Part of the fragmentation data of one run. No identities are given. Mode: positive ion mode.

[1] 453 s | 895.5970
strong (>30%): 895.5969
medium (5-30%): 837.5902
weak (<5%): 893.6254 893.5635 892.6624 892.5792 891.6450 891.5830 839.5944 838.5914 481.3696 355.1938 103.0391

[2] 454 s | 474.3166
strong (>30%): 474.3156
weak (<5%): 472.3732 471.8142 471.3587 471.3038 463.8157 463.3204 457.3628 457.3403 455.3460 454.3137 427.3540 393.2387 363.2321 351.7022 351.2011 322.2422 305.1028 247.1740 232.1298 203.1773 199.1264 191.1783 188.1021 178.9980 177.1098 166.0885 147.0427 139.1391 133.0828 125.1293 124.0808 117.0905 107.0857 102.0664 89.0587

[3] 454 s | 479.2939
strong (>30%): 479.2940
medium (5-30%): 477.3385 367.1692 257.1045 249.0399 235.0895 226.0838 204.0739 182.0565 160.9849 160.0448 147.0374 138.0315
weak (<5%): 477.3894 477.2896 476.3504 473.2973 469.1651 428.2501 367.6675 337.0930 292.1229 270.1092 248.0944 207.0269 205.0109 178.9990 177.1091 173.0712 163.1125 161.0509 141.1617 99.1150

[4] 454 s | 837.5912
strong (>30%): 837.5914
weak (<5%): 834.6434 833.6321 556.3035 555.2914 261.0356 184.0721

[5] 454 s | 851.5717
strong (>30%): 851.5715
medium (5-30%): 793.5659
weak (<5%): 849.6214 849.5690 848.5910 848.5414 847.6214 795.5803 794.5674 651.4709 637.4082 524.3765 233.1698 184.0707 147.0596 103.0387 89.0613

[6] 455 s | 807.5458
strong (>30%): 807.5444
medium (5-30%): 749.5386 184.0725
weak (<5%): 805.5778 805.0116 804.5950 804.5101 803.5925 803.5184 751.5523 750.5494 705.5138 233.1716 185.0762 175.1333 124.9994

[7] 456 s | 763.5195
strong (>30%): 763.5187
medium (5-30%): 705.5084
weak (<5%): 761.5733 761.5319 760.5921 760.0033 759.5624 759.4741 707.5195 706.5220 291.2205 184.0701 133.0854 103.0740 103.0384

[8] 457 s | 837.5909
strong (>30%): 837.5926
weak (<5%): 835.5493 834.6299 833.6422 833.5599 555.2980 184.0730 89.0599

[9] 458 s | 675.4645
strong (>30%): 675.4665
medium (5-30%): 671.9518 617.4606
weak (<5%): 673.4718 673.4352 672.9476 672.4631 671.4519 619.4631 618.4634 369.2299 318.1742 311.2931 289.1560 202.0924 173.0686

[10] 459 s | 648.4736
strong (>30%): 262.1951 233.1736 204.1523 175.1320 166.1263 137.1057 117.0897 108.0847
medium (5-30%): 645.4509 483.3570 465.3413 425.3057 407.2990 367.2639 349.2563 311.2913 309.2278 292.2165 291.7137 291.2162 251.1833 234.1761 224.1663 215.1616 195.1473 159.1357 157.1210 146.1144 133.0841 118.0910 115.0737 101.0956 99.0791 87.0442 79.0647
weak (<5%): 646.4481

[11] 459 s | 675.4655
strong (>30%): 675.4653
medium (5-30%): 671.9631 617.4587
weak (<5%): 673.4853 673.4268 672.9468 672.5207 672.4653 672.3587 671.4545 670.9503 670.4534 619.4630 618.4639 574.4300 537.2657 415.1729 347.2006 318.1769 289.1528 260.1328 231.1128 184.0670 177.1168 173.0689 117.0895 103.0382 99.0789

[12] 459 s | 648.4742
strong (>30%): 291.2157 262.1926 233.1740 204.1522 175.1327 166.1260 137.1055 117.0902 108.0851
medium (5-30%): 646.9313 645.4594 541.3921 483.3495 425.3071 407.3012 367.2689 349.2554 320.2379 309.2295 289.2037 251.1845 235.1791 234.1760 224.1701 215.1621 195.1478 176.1369 159.1345 157.1217 146.1094 118.0937 115.0744 101.0951 99.0793 87.0440
weak (<5%): 79.0654

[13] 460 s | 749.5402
strong (>30%): 749.5386
weak (<5%): 747.5288 747.4611 746.5842 745.5838 184.0722 115.0762 89.0604

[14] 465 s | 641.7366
strong (>30%): 641.7365
medium (5-30%): 640.0850 639.7496 605.3700 133.0849 89.0590
weak (<5%): 639.4879 639.4115 638.4238 634.7443 634.4020 634.0665 606.3679 549.9759 419.2249 402.2968 380.2854 377.2127 369.1919 336.2523 276.1584 249.0409 232.1295 227.1247 221.1349 213.1137 210.1165 177.1116 166.0906 147.0366 144.0780

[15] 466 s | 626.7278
strong (>30%): 626.7269
medium (5-30%): 625.0730 624.0338 623.0303 89.0583
weak (<5%): 624.7180 619.7338 619.4033 613.3415 545.3528 542.0070 336.2542 309.1684 276.1563 232.1280 210.1179 188.0986 177.1091 166.0896 144.0739 133.0861

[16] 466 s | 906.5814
strong (>30%): 906.5824
medium (5-30%): 904.6048 904.1003
weak (<5%): 904.9930 904.7146 903.5772 902.6188 902.5831 896.0804 895.6348 895.5881 873.5886 421.2432 177.1106 166.0899 144.0753 133.0858 89.0595

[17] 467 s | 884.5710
strong (>30%): 884.5686
medium (5-30%): 882.5915 882.0913
weak (<5%): 882.5032 881.5815 880.6063 874.0840 873.5663 851.5705 453.3316 419.2218 385.3650 341.3444 265.1642 221.1370 177.1130 144.0761 133.0854 89.0593 87.0436

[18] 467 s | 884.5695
strong (>30%): 884.5692
medium (5-30%): 882.5919 882.0937
weak (<5%): 881.6134 881.5828 880.6058 874.0798 873.5732 863.5037 833.4697 377.2133 333.1820 177.1124 166.0892 144.0763 133.0835 122.0616 117.0872 89.0594

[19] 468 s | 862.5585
strong (>30%): 862.5552
medium (5-30%): 860.5777 860.0771
weak (<5%): 860.9642 859.5582 859.0754 858.6081 852.5791 852.0787 851.5597 441.2664 421.2422 385.3641 377.2121 353.2147 333.1895 265.1656 221.1355 184.0721 177.1108 166.0888 144.0775 133.0850 89.0592

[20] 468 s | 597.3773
strong (>30%): 597.3751
medium (5-30%): 595.7192 166.0893 133.0851 89.0585
weak (<5%): 595.0289 590.7189 590.3820 590.0482 358.7667 336.2585 333.1856 323.8446 294.8315 279.8192 276.1572 249.0397 232.1276 210.1142 204.0713 188.1009 182.0568 177.1120 138.0312

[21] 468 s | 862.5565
strong (>30%): 862.5555
medium (5-30%): 860.5775 860.0775
weak (<5%): 859.5945 858.5910 852.0679 851.5664 441.3593 421.2378 377.2125 182.0580 177.1119 166.0881 144.0742 133.0854 89.0597

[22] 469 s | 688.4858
strong (>30%): 621.4167 563.3774 505.3357 447.2926 273.1847 244.1636 215.1438 186.1233 175.1328 117.0901
medium (5-30%): 680.4657 679.4598 622.4211 564.3779 561.3601 506.3380 503.3157 487.3260 448.2960 445.2744 389.2518 371.2370 349.2594 331.2229 313.1976 302.2065 235.1587 233.1751 206.1388 157.1192 157.1021 115.0740 101.0948 99.0795 87.0430 81.0316

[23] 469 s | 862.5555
strong (>30%): 862.5555
medium (5-30%): 860.5767 860.0777
weak (<5%): 859.5626 859.4943 859.0285 858.6149 853.0668 852.5740 852.0671 851.5602 842.5010 836.0033 831.0512 830.5546 830.0515 829.5521 819.0272 818.5107 333.1857 289.1719 254.1412 221.1371 188.1048 177.1113 175.1010 166.0886 144.0759 133.0851 131.0701 89.0582

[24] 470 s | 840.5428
strong (>30%): 840.5410
medium (5-30%): 838.5646 838.0631
weak (<5%): 837.5594 836.5822 830.5454 830.0613 829.5560 808.0427 807.5366 377.2154 188.1020 184.0744 177.1103 144.0754 133.0845 117.0905 85.1015

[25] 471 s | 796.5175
strong (>30%): 796.5162
medium (5-30%): 794.5393 794.0381
weak (<5%): 793.5518 793.0638 792.5559 786.5268 786.0293 785.5237 265.1650 243.1510 221.1362 177.1107 175.1312 133.0850 117.0882 89.0586

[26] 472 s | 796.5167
strong (>30%): 796.5164 794.5386
medium (5-30%): 794.0391
weak (<5%): 793.5423 793.0608 792.5575 786.5264 786.0248 785.5275 764.0142 763.5135 221.1366 177.1115 133.0847 117.0904 89.0601

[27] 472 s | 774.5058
strong (>30%): 774.5035
medium (5-30%): 772.5261 772.0267
weak (<5%): 771.5139 764.5168 764.0134 763.5099 265.1622 243.1499 221.1389 184.0730 177.1116 175.1316 144.0764 133.0847 117.0893 89.0592 87.0433

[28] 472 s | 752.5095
strong (>30%): 750.5118 750.0118
medium (5-30%): 741.9971 341.3393 265.1643 243.1512 233.1750 221.1367 199.1240 177.1106 133.0845 117.0900 89.0590
weak (<5%): 749.5402 749.4692 748.5263 741.4998 385.3683 377.2093 303.2507 291.2173 287.1747 262.1949 226.1638 204.1524 175.1330 166.0911 161.1155 157.1209 124.0806 115.0740 108.0848 101.0938 97.0991 87.0433

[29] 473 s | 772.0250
strong (>30%): 772.0253
medium (5-30%): 770.0471 769.5468 768.4578 764.0165 763.5093 233.1735 177.1118 133.0848 117.0902 89.0584
weak (<5%): 770.4619 768.9609 764.5204 761.5444 745.4229 742.5093 741.9979 741.5012 377.2150 341.3409 291.2130 265.1619 221.1395 204.1550 175.1299 166.0904

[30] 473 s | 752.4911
strong (>30%): 752.4904
medium (5-30%): 750.5133 750.0124
weak (<5%): 742.5000 742.0012 741.4988 265.1646 243.1500 233.1731 221.1369 204.1524 177.1108 175.1319 133.0844 117.0902 89.0588

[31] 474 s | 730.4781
strong (>30%): 730.4778
medium (5-30%): 728.5014 727.9995
weak (<5%): 720.9929 720.4881 719.9854 719.4865 291.2148 265.1615 254.1413 243.1512 233.1727 221.1377 204.1523 199.1243 177.1114 175.1322 144.0761 133.0847 117.0901 108.0854 89.0592

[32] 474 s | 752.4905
strong (>30%): 752.4901 750.5113
medium (5-30%): 750.0118
weak (<5%): 749.4868 742.0027 741.5013 719.9894 377.2121 233.1725 177.1105 175.1345 166.1265 166.0859 133.0846 117.0884 108.0849 89.0590

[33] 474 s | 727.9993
strong (>30%): 727.9984
medium (5-30%): 726.0230 725.5207 720.4902 719.9885 719.4840 233.1755 221.1372 177.1114 175.1323 144.0746 133.0852 117.0900 108.0850 89.0594 87.0429
weak (<5%): 697.4705 377.2146 333.1886 262.1949 210.1158 204.1502 188.1026 166.1289 99.0798

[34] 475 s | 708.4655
strong (>30%): 708.4641
medium (5-30%): 706.4879 705.9861
weak (<5%): 698.4760 697.9766 697.4716 341.3399 265.1636 243.1512 221.1362 199.1239 177.1115 175.1317 155.0988 133.0850 117.0896 89.0593

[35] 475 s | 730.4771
strong (>30%): 730.4764
medium (5-30%): 728.4990 727.9988
weak (<5%): 720.4901 719.9908 719.4866 697.9768 697.4567 377.2133 358.2663 349.2573 333.1852 291.2167 265.1620 262.1933 233.1734 221.1378 210.1145 204.1536 188.1026 177.1107 175.1318 166.1270 157.1207 144.0762 137.1066 133.0851 117.0898 115.0749 108.0842 101.0974 99.0789 89.0595 87.0437

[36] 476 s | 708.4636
strong (>30%): 708.4637
medium (5-30%): 706.4869 705.9864
weak (<5%): 705.4623 698.4789 697.9743 697.4702 675.9562 675.4565 262.1956 233.1746 232.1283 221.1389 210.1154 204.1536 199.1246 177.1109 175.1324 166.1270 144.0756 137.1054 133.0847 117.0898 108.0853 89.0591

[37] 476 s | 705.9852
strong (>30%): 705.9865
medium (5-30%): 704.0075 703.4998 702.4190 698.4757 697.9685 697.4681 233.1738 221.1383 204.1532 177.1126 175.1324 166.1264 133.0845 117.0878 89.0598
weak (<5%): 702.9178 701.3915 694.9946 675.9697 675.4634 377.2141 291.2157 276.1543 265.1654 262.1934 137.1049 108.0859 99.0788

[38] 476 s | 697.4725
strong (>30%): 697.4727 695.4420 694.9388 694.4415 693.9399 680.4089 254.1413 210.1154 177.1113 133.0839 89.0586
medium (5-30%): 693.4401 680.9133 571.3331 421.2397 402.2907 380.2761 377.2082 341.3387 336.7617 336.2563 333.1847 314.2421 298.1628 276.1545 232.1299 221.1407 188.1029 178.1163 166.0908 144.0746 117.0904 87.0430 85.1020

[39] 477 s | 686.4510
strong (>30%): 686.4507
medium (5-30%): 684.4728 683.9734
weak (<5%): 676.4617 675.9602 675.4589 341.3426 265.1622 254.1423 243.1552 232.1295 221.1355 188.1032 185.1151 177.1107 133.0849 117.0898 89.0592

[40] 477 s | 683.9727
strong (>30%): 683.9727
medium (5-30%): 681.9984 681.4952 676.4625 675.9624 675.4564 221.1384 177.1116 133.0846 89.0591
weak (<5%): 680.9067 680.4072 676.9567 672.9817 654.4490 653.9468 653.4449 549.8158 549.3192 377.2114 341.3419 265.1648 210.1163 199.1240 188.1024 117.0900
